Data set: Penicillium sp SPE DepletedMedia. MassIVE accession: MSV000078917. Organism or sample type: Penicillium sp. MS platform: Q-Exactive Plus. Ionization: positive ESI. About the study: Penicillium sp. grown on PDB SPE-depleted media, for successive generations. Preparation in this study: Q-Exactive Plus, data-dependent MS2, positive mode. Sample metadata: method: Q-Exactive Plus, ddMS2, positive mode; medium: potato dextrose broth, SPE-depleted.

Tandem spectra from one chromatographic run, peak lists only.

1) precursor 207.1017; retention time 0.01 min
73.048;3|91.058;5|107.050;15|133.065;6|133.101;5|145.065;3|147.044;24|147.080;4|151.039;49|161.096;100|171.080;4|173.108;3|189.091;42|207.102;61

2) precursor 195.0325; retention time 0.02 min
66.901;40|71.086;44|89.060;72|195.032;100

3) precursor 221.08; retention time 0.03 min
73.048;60|91.058;100

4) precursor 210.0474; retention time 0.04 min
64.021;66|66.926;100|69.955;72

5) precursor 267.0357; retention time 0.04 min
66.938;22|67.027;14|73.047;61|91.058;100|125.099;13|200.808;13|229.002;22|265.021;23

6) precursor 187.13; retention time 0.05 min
55.055;3|83.086;24|88.022;100

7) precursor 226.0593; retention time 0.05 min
66.024;100|107.049;33|120.056;50

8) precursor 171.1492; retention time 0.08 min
55.055;6|69.070;6|72.045;74|83.086;19|89.072;100|171.149;87

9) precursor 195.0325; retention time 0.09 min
89.060;56|109.102;51|121.065;42|160.847;47|192.980;52|195.030;100

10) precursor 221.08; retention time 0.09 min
57.071;4|73.048;69|91.058;100|221.083;10

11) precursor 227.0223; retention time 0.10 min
57.071;100|71.086;87|85.102;48|87.045;49|124.955;47|227.019;68

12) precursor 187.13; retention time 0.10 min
66.046;7|83.086;20|88.022;100|187.127;22

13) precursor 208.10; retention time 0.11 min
107.050;3|108.053;11|134.068;4|148.047;24|151.039;15|152.043;35|161.096;9|162.100;100|190.095;41

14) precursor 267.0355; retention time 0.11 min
56.073;11|73.048;67|91.058;100|91.919;11|95.086;12|104.003;12|229.002;18|265.020;44|267.032;20

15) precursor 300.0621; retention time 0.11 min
91.977;7|180.040;7|242.805;7|269.997;14|284.052;9|286.029;100|300.062;33

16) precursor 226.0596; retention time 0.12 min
65.956;100|94.869;21|120.056;30|145.864;24|153.140;22

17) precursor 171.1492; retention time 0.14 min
55.055;7|69.071;6|72.045;66|83.086;21|89.072;100|171.149;80

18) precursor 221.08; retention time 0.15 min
57.071;4|73.048;59|91.058;100

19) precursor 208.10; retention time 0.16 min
108.053;5|134.068;4|134.105;3|147.044;4|148.047;26|151.039;18|152.043;34|161.096;5|162.100;100|190.095;45

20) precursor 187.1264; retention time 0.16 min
66.046;13|83.086;27|88.022;100|187.127;22

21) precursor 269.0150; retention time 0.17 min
62.965;63|136.105;58|212.934;60|266.999;100

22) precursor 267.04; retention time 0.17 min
66.021;48|73.047;51|89.001;12|91.058;100|95.931;12|101.083;11|189.960;13|196.155;12|229.001;44|265.020;22

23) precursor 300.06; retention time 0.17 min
86.121;6|124.013;7|175.995;6|182.104;5|269.996;11|284.050;9|286.029;100|300.063;36

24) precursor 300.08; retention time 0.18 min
91.058;10|136.915;8|162.975;6|235.293;6|236.258;7|269.999;9|284.051;15|285.029;12|286.029;100|290.323;6

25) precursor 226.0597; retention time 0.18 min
86.007;50|120.056;100|131.861;56|137.123;62|210.030;60|212.012;63

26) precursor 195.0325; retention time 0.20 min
71.086;28|99.080;23|195.031;100

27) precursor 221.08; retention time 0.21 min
57.071;4|73.048;66|75.027;4|91.058;100

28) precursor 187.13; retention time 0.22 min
83.086;23|88.022;100|105.048;4|187.127;22

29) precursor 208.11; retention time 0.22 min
66.050;14|91.058;6|96.127;3|103.878;3|107.050;5|108.053;13|134.069;5|147.044;5|148.047;20|151.040;16|152.042;30|161.096;6|162.100;100|172.084;3|190.094;50|205.138;3

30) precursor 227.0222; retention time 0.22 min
57.071;94|69.071;27|71.086;100|85.102;45|87.045;45

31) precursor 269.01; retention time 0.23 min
52.031;23|56.511;23|56.532;22|57.312;20|61.291;21|66.210;100|97.448;23|129.205;23|146.313;22|266.999;78

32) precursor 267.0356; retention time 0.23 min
66.024;42|66.027;9|73.047;61|77.032;11|91.058;100|129.957;10|203.002;9|229.002;41|265.021;13

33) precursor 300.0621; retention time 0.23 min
58.086;6|61.023;7|91.058;7|115.078;7|187.199;7|187.218;7|269.999;8|284.051;6|285.029;11|286.028;100|300.063;45

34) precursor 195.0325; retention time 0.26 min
71.086;35|93.070;17|107.086;18|149.060;16|154.044;17|167.055;19|177.055;20|195.030;100

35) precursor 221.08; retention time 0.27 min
73.048;63|91.058;100

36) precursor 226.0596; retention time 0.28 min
53.996;71|56.759;100|64.537;75|68.732;81|109.599;76

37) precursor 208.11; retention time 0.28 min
66.049;13|91.058;4|92.057;4|107.050;5|108.053;11|134.068;3|147.044;4|148.048;17|148.084;3|151.039;20|152.042;33|161.096;3|162.100;100|190.094;45

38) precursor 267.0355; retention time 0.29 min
66.021;41|73.048;53|91.058;100|114.956;8|213.887;8|229.002;45|252.983;11|265.021;19|267.034;19

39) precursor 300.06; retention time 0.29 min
56.935;9|269.996;18|286.029;100|300.061;34

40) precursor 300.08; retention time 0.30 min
91.917;7|200.781;6|269.997;8|284.049;10|285.029;14|286.030;100

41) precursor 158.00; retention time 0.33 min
78.998;8|97.008;29|102.092;4|106.992;52|111.968;4|125.003;100

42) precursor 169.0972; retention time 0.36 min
70.066;60|72.045;4|96.081;3|98.061;20|141.102;7|169.097;100

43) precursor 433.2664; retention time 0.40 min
70.066;4|84.081;3|86.097;18|118.087;4|153.102;11|154.086;100|171.113;88|172.097;54|245.149;7|246.134;5|262.176;12|263.159;9

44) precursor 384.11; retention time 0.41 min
136.062;10|162.077;11|188.057;7|192.051;5|206.067;11|234.062;15|252.073;100

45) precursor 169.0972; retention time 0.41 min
70.066;59|72.045;4|96.081;2|98.060;20|109.076;3|111.044;5|121.076;3|125.071;2|141.102;7|151.086;13|169.097;100

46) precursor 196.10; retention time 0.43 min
70.066;7|85.029;5|136.076;7|137.060;4|138.055;8|151.075;18|154.086;12|178.086;6|179.070;100|196.097;41

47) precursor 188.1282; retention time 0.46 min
60.045;22|70.066;3|83.086;3|93.070;12|110.097;7|111.081;100|128.107;9|129.091;9|146.117;4

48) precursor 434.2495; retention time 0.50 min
84.081;3|86.097;5|129.102;4|130.086;3|147.113;5|154.086;48|172.097;100|246.133;5|263.160;17

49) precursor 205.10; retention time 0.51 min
118.065;5|132.081;4|144.081;15|146.060;100|159.092;9|170.060;5|188.070;78

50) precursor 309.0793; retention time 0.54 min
70.066;3|112.051;3|123.044;5|154.008;8|169.032;14|276.045;12|291.068;100

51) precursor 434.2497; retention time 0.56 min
154.086;49|172.097;100|246.133;7|263.160;16
